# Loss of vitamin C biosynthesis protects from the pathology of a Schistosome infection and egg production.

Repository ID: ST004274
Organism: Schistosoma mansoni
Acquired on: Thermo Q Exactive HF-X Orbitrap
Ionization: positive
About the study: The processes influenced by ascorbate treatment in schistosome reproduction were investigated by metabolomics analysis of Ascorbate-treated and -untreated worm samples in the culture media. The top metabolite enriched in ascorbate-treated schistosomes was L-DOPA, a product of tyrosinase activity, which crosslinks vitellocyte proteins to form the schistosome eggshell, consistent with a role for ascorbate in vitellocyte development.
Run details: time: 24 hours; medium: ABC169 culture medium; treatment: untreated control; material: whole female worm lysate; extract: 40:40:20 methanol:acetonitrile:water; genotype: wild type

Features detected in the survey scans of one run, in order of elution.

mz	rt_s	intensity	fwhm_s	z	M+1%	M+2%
354.119	370	8.6e5	6	-	-	-
288.202	370	8.0e5	10	-	-	-
90.091	370	3.0e5	12	-	-	-
183.084	370	3.0e5	12	-	-	-
98.060	372	4.4e5	31	-	-	-
195.087	372	3.1e5	19	-	-	-
71.062	372	2.4e5	11	-	-	-
225.384	373	7.5e5	31	-	-	-
73.084	373	4.7e5	27	-	-	-
71.069	373	4.6e5	11	-	-	-
300.470	373	3.1e5	32	-	-	-
114.091	374	8.5e5	42	-	-	-
284.098	374	5.2e5	9	-	-	-
149.023	374	4.6e5	12	-	-	-
263.083	374	4.6e5	17	-	-	-
199.107	374	3.2e5	34	-	-	-
240.102	374	3.1e5	27	-	-	-
102.091	374	2.8e5	22	-	-	-
355.171	375	2.2e6	18	1	13	-
239.109	375	2.1e6	22	-	-	-
356.164	375	6.3e5	15	-	-	-
300.471	375	3.8e5	20	-	-	-
77.820	375	3.0e5	24	-	-	-
356.183	375	2.9e5	6	-	-	-
77.865	375	2.2e5	18	-	-	-
116.400	376	1.7e6	5	-	-	-
115.742	376	1.7e6	5	-	-	-
298.153	376	1.0e6	15	-	-	-
70.054	376	8.3e5	14	-	-	-
70.076	376	8.3e5	11	-	-	-
283.069	376	8.2e5	45	-	-	-
95.060	376	7.6e5	6	-	-	-
117.110	376	6.7e5	9	-	-	-
77.809	376	2.5e5	16	-	-	-
100.075	376	2.1e5	11	-	-	-
371.100	377	5.8e5	14	-	-	-
559.123	377	2.6e5	10	-	-	-
355.069	378	2.0e5	16	-	-	-
128.070	379	1.2e6	39	-	-	-
462.145	379	7.3e5	22	-	-	-
